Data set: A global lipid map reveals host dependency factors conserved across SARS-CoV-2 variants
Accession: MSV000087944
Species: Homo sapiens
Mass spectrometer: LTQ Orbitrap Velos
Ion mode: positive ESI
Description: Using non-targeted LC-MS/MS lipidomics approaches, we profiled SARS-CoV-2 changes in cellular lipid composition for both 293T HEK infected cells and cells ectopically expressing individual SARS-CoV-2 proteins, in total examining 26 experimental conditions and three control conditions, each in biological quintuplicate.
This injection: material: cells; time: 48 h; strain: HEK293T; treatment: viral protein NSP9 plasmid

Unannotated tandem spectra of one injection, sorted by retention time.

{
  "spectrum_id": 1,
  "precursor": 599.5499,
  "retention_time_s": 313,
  "mz": [317.297, 427.386, 460.471, 512.131, 517.299, 518.126, 537.997, 539.181, 540.186, 541.372, 563.185, 576.708, 581.239, 582.337],
  "y": [20.30, 21.25, 20.10, 22.46, 66.55, 19.27, 30.22, 34.16, 38.67, 71.19, 22.39, 19.09, 100.00, 45.36]
}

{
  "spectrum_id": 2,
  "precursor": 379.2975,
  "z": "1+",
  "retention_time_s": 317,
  "mz": [155.065, 261.125, 269.164, 281.200, 287.116, 291.306, 297.238, 319.169, 321.235, 337.279, 343.267, 351.311, 361.254, 362.166],
  "y": [8.21, 7.58, 8.75, 14.82, 15.23, 8.48, 28.17, 26.27, 12.76, 11.29, 14.73, 7.75, 100.00, 7.54]
}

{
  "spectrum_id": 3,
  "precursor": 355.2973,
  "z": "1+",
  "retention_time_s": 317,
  "mz": [90.982, 114.951, 177.089, 228.142, 247.157, 264.028, 279.726, 304.131, 323.995, 337.221, 337.254],
  "y": [34.64, 36.60, 37.14, 42.78, 39.47, 38.08, 39.37, 44.73, 63.44, 100.00, 39.87]
}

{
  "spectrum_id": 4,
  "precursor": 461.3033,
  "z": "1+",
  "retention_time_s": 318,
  "mz": [229.226, 356.379, 357.270, 359.261, 369.426, 379.216, 401.142, 403.198, 415.421, 425.404, 429.444, 431.918, 443.245, 444.314],
  "y": [8.01, 8.47, 13.24, 7.17, 7.65, 28.66, 28.00, 21.95, 11.49, 28.17, 7.16, 10.51, 100.00, 26.56]
}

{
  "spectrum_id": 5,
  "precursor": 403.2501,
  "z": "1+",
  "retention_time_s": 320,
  "mz": [187.088, 227.117, 269.149, 341.253, 345.231, 385.280],
  "y": [100.00, 4.54, 31.10, 33.69, 2.04, 12.85]
}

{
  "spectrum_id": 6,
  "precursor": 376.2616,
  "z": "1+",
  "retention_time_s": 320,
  "mz": [209.211, 271.106, 293.166, 294.155, 302.311, 303.301, 315.908, 318.165, 335.211, 341.012, 344.240, 346.337, 358.243, 359.319],
  "y": [5.60, 6.79, 17.96, 5.34, 12.83, 6.26, 7.16, 10.80, 9.28, 7.69, 5.97, 4.96, 100.00, 11.94]
}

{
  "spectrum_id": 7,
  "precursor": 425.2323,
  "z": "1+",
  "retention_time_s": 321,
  "mz": [97.935, 120.026, 145.913, 153.104, 153.855, 172.948, 269.138, 343.137, 343.224, 383.472, 388.782, 389.760, 420.153, 425.233],
  "y": [0.74, 0.80, 0.74, 0.74, 0.81, 0.78, 2.29, 0.87, 1.88, 0.83, 0.83, 0.80, 0.88, 100.00]
}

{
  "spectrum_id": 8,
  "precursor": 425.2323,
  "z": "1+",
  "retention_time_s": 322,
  "mz": [117.121, 269.114, 275.178, 320.292, 337.225, 338.264, 343.241, 365.138, 367.340, 379.240, 389.311, 397.433, 407.267, 408.247],
  "y": [13.66, 32.54, 7.72, 8.58, 10.77, 55.37, 48.54, 24.00, 21.24, 17.86, 10.76, 12.40, 100.00, 31.32]
}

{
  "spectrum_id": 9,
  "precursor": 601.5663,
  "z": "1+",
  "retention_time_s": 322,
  "mz": [301.199, 516.226, 520.238, 524.628, 525.419, 539.037, 539.860, 540.554, 541.228, 542.143, 543.351, 544.296, 583.344, 584.459],
  "y": [26.37, 15.06, 11.47, 14.51, 12.85, 10.39, 11.68, 21.36, 10.75, 11.48, 36.11, 13.83, 100.00, 62.01]
}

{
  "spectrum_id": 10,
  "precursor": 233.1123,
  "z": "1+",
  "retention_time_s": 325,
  "mz": [107.010, 111.068, 121.010, 127.152, 135.157, 137.173, 149.162, 151.114, 158.095, 163.163, 174.209, 177.182, 196.092, 215.246],
  "y": [37.79, 13.50, 65.97, 9.46, 100.00, 85.84, 42.38, 44.65, 11.93, 24.22, 26.44, 36.72, 13.28, 81.40]
}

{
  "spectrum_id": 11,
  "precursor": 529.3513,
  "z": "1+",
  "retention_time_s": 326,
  "mz": [261.330, 369.010, 391.293, 403.171, 423.473, 453.242, 463.426, 468.364, 469.266, 471.317, 493.371, 510.706, 511.340, 512.371],
  "y": [9.62, 8.42, 41.36, 17.60, 10.12, 10.13, 25.07, 11.41, 15.21, 23.80, 15.04, 14.01, 100.00, 18.60]
}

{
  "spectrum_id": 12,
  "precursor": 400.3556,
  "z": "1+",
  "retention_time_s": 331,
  "mz": [299.047, 300.294, 313.289, 318.152, 323.669, 324.390, 338.311, 340.252, 342.322, 358.248, 359.243, 365.407, 382.385, 383.297],
  "y": [8.76, 14.18, 4.50, 6.09, 4.95, 12.30, 5.85, 10.36, 100.00, 7.79, 4.39, 4.38, 50.05, 14.51]
}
